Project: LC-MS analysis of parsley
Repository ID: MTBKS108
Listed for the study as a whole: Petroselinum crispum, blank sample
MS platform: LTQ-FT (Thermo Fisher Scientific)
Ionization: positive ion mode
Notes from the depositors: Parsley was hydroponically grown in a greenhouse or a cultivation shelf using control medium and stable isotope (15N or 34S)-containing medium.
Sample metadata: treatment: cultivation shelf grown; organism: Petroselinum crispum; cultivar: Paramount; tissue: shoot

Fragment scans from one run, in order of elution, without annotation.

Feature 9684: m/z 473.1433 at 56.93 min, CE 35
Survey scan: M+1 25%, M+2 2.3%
+++, >33% at m/z 455.4012 / 456.3125.
++, 8-33% at m/z 147.0229 / 209.1172 / 245.2736 / 293.3579 / 308.1896 / 310.0922 / 319.3384 / 325.0098 / 327.3749 / 329.2230 / 337.2705 / 343.6652 / 370.2467 / 398.0810 / 403.3391 / 413.3403 / 421.3022 / 428.7625 / 431.4611 / 438.1429 / 442.3691 / 443.1071 / 446.3516 / 457.8246.
+, <8% at m/z 362.1357 / 411.3185.

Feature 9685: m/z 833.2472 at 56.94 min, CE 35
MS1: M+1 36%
+++, >33% at m/z 271.1077 / 519.2032 / 520.2106.
++, 8-33% at m/z 272.0914.
+, <8% at m/z 313.2503 / 433.1646 / 434.1111 / 475.2142 / 476.2887 / 502.2158 / 521.2264 / 568.4144 / 585.4113 / 586.3002 / 748.2170 / 816.2314.

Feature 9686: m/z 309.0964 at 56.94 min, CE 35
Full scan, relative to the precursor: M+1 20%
+++, >33% at m/z 146.9824.
++, 8-33% at m/z 291.1535.
+, <8% at m/z 165.1146 / 178.9837 / 263.1127 / 273.1300 / 290.3518.

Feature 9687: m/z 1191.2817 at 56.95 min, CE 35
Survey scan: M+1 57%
+++, >33% at m/z 519.2726 / 689.9122 / 761.0355 / 1009.1565 / 1026.7224 / 1027.4441 / 1033.1348 / 1154.3630 / 1170.1157.
++, 8-33% at m/z 391.2810 / 633.4358 / 685.4230 / 759.1401 / 761.6596 / 778.5630 / 816.3026 / 845.4481 / 866.6680 / 881.5348 / 922.0410 / 940.4923 / 942.8274 / 1017.8553 / 1058.4551 / 1069.3086 / 1116.0078 / 1147.1487 / 1173.7908.

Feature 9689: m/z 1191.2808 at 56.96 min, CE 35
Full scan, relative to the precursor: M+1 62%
+++, >33% at m/z 519.2166 / 1027.2084.
++, 8-33% at m/z 508.9984 / 597.3186 / 615.5132 / 1096.8734 / 1172.4703.
+, <8% at m/z 531.5340 / 561.3342 / 607.4030 / 659.5417 / 672.6018 / 737.2886 / 761.3962 / 764.2557 / 827.4149 / 866.3190 / 867.8811 / 884.2212 / 898.8049 / 940.5869 / 943.7533 / 1009.2762 / 1022.6659 / 1043.6230 / 1058.7163 / 1154.5156 / 1161.7897.

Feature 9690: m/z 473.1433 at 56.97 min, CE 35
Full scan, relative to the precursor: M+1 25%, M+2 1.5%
+++, >33% at m/z 337.3154 / 429.3727 / 455.2620 / 456.2720.
++, 8-33% at m/z 146.9161 / 191.0603 / 250.2084 / 277.1362 / 310.2656 / 316.2384 / 331.3275 / 357.1653 / 367.0575 / 369.2278 / 387.2574 / 392.4233 / 399.2150 / 409.3666 / 411.3892 / 413.1101 / 427.9726 / 430.3899 / 431.2072 / 441.2937 / 446.4283 / 454.0451 / 457.4608 / 459.5030.

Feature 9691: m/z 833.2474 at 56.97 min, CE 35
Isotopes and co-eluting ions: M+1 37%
+++, >33% at m/z 271.0958 / 272.0760 / 519.2018 / 520.1663.
+, <8% at m/z 313.2271 / 314.1420 / 433.1386 / 434.2272 / 475.2421 / 476.2313 / 501.2992 / 502.3372 / 521.2805 / 568.3005 / 585.3799 / 586.2991 / 748.3457 / 816.2702.

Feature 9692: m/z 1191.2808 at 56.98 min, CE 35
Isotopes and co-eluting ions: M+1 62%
+++, >33% at m/z 519.1698 / 1027.1592.
++, 8-33% at m/z 779.2482 / 1009.1315.
+, <8% at m/z 348.9010 / 433.2117 / 475.2637 / 509.1765 / 561.2064 / 579.1633 / 597.1796 / 739.3973 / 743.1395 / 761.1127 / 821.1627 / 827.1731 / 845.2769 / 863.1924 / 943.1836 / 991.4115 / 1027.9833 / 1105.1091 / 1173.4658.

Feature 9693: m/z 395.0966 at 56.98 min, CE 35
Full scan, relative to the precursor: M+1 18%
+++, >33% at m/z 146.9432.
++, 8-33% at m/z 147.9817 / 291.0560 / 377.1715.
+, <8% at m/z 118.9966 / 126.9981 / 165.1085 / 213.0313 / 231.0719 / 292.1843 / 378.1630.

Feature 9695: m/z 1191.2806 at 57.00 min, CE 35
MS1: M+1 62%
+++, >33% at m/z 501.2711 / 597.4009 / 627.2677 / 760.8528 / 866.4453 / 1027.2693 / 1153.5457.
++, 8-33% at m/z 349.4038 / 361.2499 / 517.1573 / 519.0295 / 561.2733 / 675.6534 / 685.4601 / 759.3197 / 779.3270 / 810.7142 / 880.9554 / 893.5222 / 943.1039 / 996.7615 / 1009.4751 / 1056.6487 / 1103.0593 / 1112.0381 / 1117.1404 / 1145.0073 / 1172.8093.

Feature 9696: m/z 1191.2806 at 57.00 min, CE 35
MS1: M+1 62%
+++, >33% at m/z 519.2279 / 1027.2195.
++, 8-33% at m/z 779.2567 / 1009.2078.
+, <8% at m/z 379.1478 / 433.2080 / 475.0298 / 501.3055 / 561.3568 / 579.3463 / 597.2501 / 743.2833 / 761.1193 / 827.2570 / 845.2035 / 943.0688 / 991.2538.

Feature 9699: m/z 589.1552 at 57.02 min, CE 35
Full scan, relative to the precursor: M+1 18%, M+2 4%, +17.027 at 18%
+++, >33% at m/z 570.2872 / 571.3578.
++, 8-33% at m/z 270.9606 / 423.4187 / 424.2240 / 424.9087 / 506.7537 / 545.3854 / 553.2940 / 564.3482 / 572.3904.
+, <8% at m/z 273.2177 / 281.1382 / 299.2210 / 321.2861 / 378.7549 / 412.9134 / 414.6753 / 418.4392 / 450.3817 / 464.4620 / 465.4415 / 466.5588 / 490.4209 / 507.6939 / 529.1566 / 536.5954 / 561.4396.

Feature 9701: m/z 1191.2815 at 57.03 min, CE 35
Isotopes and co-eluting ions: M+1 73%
+++, >33% at m/z 519.1454 / 1027.2538.
++, 8-33% at m/z 779.3826 / 845.2423 / 943.1775 / 1009.3125.
+, <8% at m/z 379.2687 / 433.1201 / 475.2722 / 561.2090 / 579.0617 / 597.2690 / 743.0677 / 761.2372 / 778.7786 / 821.2678 / 827.2140 / 881.3243 / 991.3281 / 1105.1824 / 1173.3839.

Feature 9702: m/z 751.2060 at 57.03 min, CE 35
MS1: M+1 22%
+++, >33% at m/z 301.1864 / 549.2361.
++, 8-33% at m/z 286.0952.
+, <8% at m/z 228.9536 / 258.1579 / 271.1259 / 343.2675 / 463.0889 / 503.2868 / 505.0999 / 519.2048 / 531.2690 / 617.6636 / 665.2722 / 707.3333 / 732.4716 / 733.3581.

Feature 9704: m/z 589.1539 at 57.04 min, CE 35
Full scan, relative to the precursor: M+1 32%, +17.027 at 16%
+++, >33% at m/z 570.4758 / 571.2702.
++, 8-33% at m/z 465.3107 / 545.4117 / 553.5035.
+, <8% at m/z 311.1324 / 329.1345 / 343.4247 / 374.4594 / 389.3988 / 406.1355 / 422.1803 / 423.3004 / 424.7053 / 435.4623 / 436.3560 / 459.4493 / 464.3521 / 466.3018 / 470.8363 / 490.5292 / 498.2380 / 506.4643 / 559.2436 / 560.4145 / 565.3596 / 571.9393 / 579.6592.

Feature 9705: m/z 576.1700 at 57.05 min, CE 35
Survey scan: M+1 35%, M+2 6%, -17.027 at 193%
+++, >33% at m/z 447.1855 / 465.1625.
++, 8-33% at m/z 345.0932 / 395.0389 / 396.1850 / 429.0609 / 430.1608 / 448.1777 / 464.5555 / 466.1959 / 559.4186.
+, <8% at m/z 217.0061 / 234.0574 / 301.0396 / 308.7162 / 325.1452 / 327.1240 / 345.9846 / 359.1799 / 360.0648 / 428.3841 / 439.9014 / 482.1478 / 492.3140 / 533.2406 / 540.7308 / 541.5064 / 558.3198.

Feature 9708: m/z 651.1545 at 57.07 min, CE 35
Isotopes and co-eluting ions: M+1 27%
+++, >33% at m/z 271.1081 / 519.1878.
++, 8-33% at m/z 272.1097 / 520.2861.
+, <8% at m/z 403.1807 / 433.1121 / 434.2280 / 475.1772 / 501.2407 / 565.1697 / 566.1784 / 633.1082.

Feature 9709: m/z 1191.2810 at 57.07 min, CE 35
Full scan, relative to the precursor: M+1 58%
+++, >33% at m/z 519.2352 / 520.1814 / 1028.3118.
++, 8-33% at m/z 779.2323 / 780.2386 / 944.1969 / 1010.1720 / 1027.4800.
+, <8% at m/z 433.2001 / 434.2476 / 561.1194 / 562.2363 / 579.2835 / 597.2325 / 598.3038 / 615.4440 / 633.3399 / 744.3918 / 761.1349 / 762.1786 / 828.1541 / 845.2494 / 846.2758 / 882.1942 / 943.1420 / 992.4213 / 1009.0892 / 1174.0208.

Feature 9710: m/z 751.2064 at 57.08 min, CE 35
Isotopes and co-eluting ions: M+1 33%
+++, >33% at m/z 301.2037 / 549.2139.
++, 8-33% at m/z 286.0985 / 665.1711.
+, <8% at m/z 258.1467 / 271.1251 / 343.1498 / 463.1190 / 503.2386 / 505.1884 / 531.2874 / 617.1729 / 706.6713 / 707.3862 / 732.3542 / 733.1569.

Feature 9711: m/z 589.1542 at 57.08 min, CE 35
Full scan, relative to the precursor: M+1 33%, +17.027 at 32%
+++, >33% at m/z 570.3937 / 571.3481.
++, 8-33% at m/z 271.2113 / 406.3396 / 422.4984 / 424.3542 / 465.2877 / 544.4030 / 545.4307 / 552.8715 / 553.5043.
+, <8% at m/z 303.7602 / 369.3107 / 405.1534 / 418.1534 / 423.2604 / 435.2326 / 436.4169 / 437.2465 / 458.9534 / 467.3567 / 492.5255 / 498.3974 / 506.9718 / 527.3940 / 543.1713 / 549.2472 / 579.8156.

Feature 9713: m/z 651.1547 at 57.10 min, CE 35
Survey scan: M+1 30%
+++, >33% at m/z 271.0990 / 519.1542.
++, 8-33% at m/z 272.0767 / 520.1776.
+, <8% at m/z 313.1766 / 403.1841 / 433.1511 / 434.1891 / 475.2000 / 501.1077 / 565.1232 / 566.2145 / 607.1956 / 633.2980.

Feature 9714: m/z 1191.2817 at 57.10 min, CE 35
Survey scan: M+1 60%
+++, >33% at m/z 519.1428 / 520.2103 / 1028.2900.
++, 8-33% at m/z 780.1956 / 846.2368 / 944.3853 / 1010.0842 / 1027.3330.
+, <8% at m/z 433.1361 / 475.0628 / 476.0107 / 561.4020 / 562.3661 / 579.3232 / 580.3030 / 597.1979 / 598.1967 / 743.4109 / 744.3818 / 761.2983 / 762.2825 / 779.1325 / 845.4851 / 863.4911 / 882.1617 / 943.5287 / 991.9800 / 1174.2189.

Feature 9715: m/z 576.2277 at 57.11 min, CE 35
+++, >33% at m/z 395.2039 / 447.1130 / 465.1133.
++, 8-33% at m/z 345.1300 / 429.1126 / 558.3200.
+, <8% at m/z 164.8880 / 189.0463 / 199.2256 / 216.8930 / 231.1195 / 234.1933 / 255.1721 / 308.9896 / 325.0659 / 327.1010 / 359.1779 / 376.9906 / 407.2376 / 411.1981 / 438.6616 / 482.0610 / 496.2704 / 523.3238 / 541.2227 / 557.2861 / 558.9467.

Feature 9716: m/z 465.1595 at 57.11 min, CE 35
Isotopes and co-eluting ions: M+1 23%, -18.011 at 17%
+++, >33% at m/z 345.0905 / 447.3050.
++, 8-33% at m/z 198.8895 / 217.1056 / 223.0145 / 240.9925 / 283.1962 / 303.2596 / 327.1160 / 411.1971 / 429.1976 / 446.5214.
+, <8% at m/z 189.0280 / 195.1055 / 205.1324 / 215.1253 / 231.1507 / 301.0944 / 302.0491 / 308.9308 / 311.2301 / 315.2640 / 316.1857 / 343.3306 / 406.2975 / 419.1916 / 436.2395 / 456.1924.

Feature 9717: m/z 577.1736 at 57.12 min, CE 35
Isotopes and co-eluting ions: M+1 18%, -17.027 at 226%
+++, >33% at m/z 447.1729 / 465.0945.
++, 8-33% at m/z 345.1237 / 395.1274 / 396.1968 / 429.0198 / 448.1650 / 466.1495 / 559.3698.
+, <8% at m/z 217.0246 / 234.1083 / 301.2111 / 309.0146 / 311.2653 / 325.2571 / 346.1425 / 411.1265 / 430.1747 / 445.3400 / 482.3999 / 483.2562 / 487.2299 / 496.8061 / 514.9254 / 533.3262 / 541.1407 / 554.0825 / 558.1931.

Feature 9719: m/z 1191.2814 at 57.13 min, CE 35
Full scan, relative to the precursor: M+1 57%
+++, >33% at m/z 519.2098 / 520.1646 / 1028.3063.
++, 8-33% at m/z 433.2307 / 779.2068 / 780.2803 / 845.2235 / 846.1522 / 1010.2588 / 1027.2648.
+, <8% at m/z 434.2914 / 562.0274 / 580.2166 / 597.2216 / 598.2819 / 634.1145 / 703.9547 / 744.2312 / 761.1293 / 762.1757 / 863.3876 / 881.2552 / 882.3086 / 944.3759 / 992.1223 / 1009.3789 / 1148.5730 / 1174.1021.

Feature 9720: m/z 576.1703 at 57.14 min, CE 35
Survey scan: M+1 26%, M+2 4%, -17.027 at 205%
+++, >33% at m/z 447.1415 / 465.0494.
++, 8-33% at m/z 345.1332 / 394.9835 / 396.1464 / 429.1655 / 448.1871 / 466.1473 / 558.3041 / 559.4036.
+, <8% at m/z 198.8284 / 216.9998 / 218.1498 / 301.1884 / 309.1647 / 325.0380 / 346.1802 / 360.1696 / 367.1121 / 420.3618 / 428.2602 / 430.0505 / 439.3699 / 482.2484 / 522.8015 / 532.9831 / 541.2524 / 567.4738.

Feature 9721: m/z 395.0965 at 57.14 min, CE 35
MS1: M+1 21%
+++, >33% at m/z 146.9918 / 147.9989.
++, 8-33% at m/z 291.0649 / 292.1861 / 377.1609 / 378.2238.
+, <8% at m/z 118.9190 / 119.9994 / 127.0078 / 164.9735 / 166.1323 / 214.0917 / 231.1328 / 232.1875 / 336.2412 / 360.3921.

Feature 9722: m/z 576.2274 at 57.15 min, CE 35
+++, >33% at m/z 395.0612 / 447.1672 / 465.0640.
++, 8-33% at m/z 345.1576 / 429.0782 / 557.5596 / 558.5198.
+, <8% at m/z 165.0729 / 199.0309 / 217.0775 / 234.1084 / 241.0358 / 255.1742 / 301.0617 / 309.0054 / 325.1854 / 326.9833 / 359.0814 / 360.0064 / 399.1033 / 482.1395 / 488.2219 / 523.3322 / 530.2570 / 531.1691 / 540.7177 / 541.3826 / 561.1818.

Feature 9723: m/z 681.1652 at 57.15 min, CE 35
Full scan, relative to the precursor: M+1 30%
+++, >33% at m/z 301.1400 / 549.2649.
++, 8-33% at m/z 286.1148 / 302.2252 / 551.2311.
+, <8% at m/z 258.1471 / 287.1470 / 303.2443 / 343.2829 / 387.2797 / 405.2841 / 413.3311 / 433.3696 / 463.2155 / 464.2573 / 505.1768 / 533.2827 / 534.3763 / 552.3813 / 587.3591 / 595.1288 / 605.4910 / 648.3718 / 662.3475 / 663.3615.
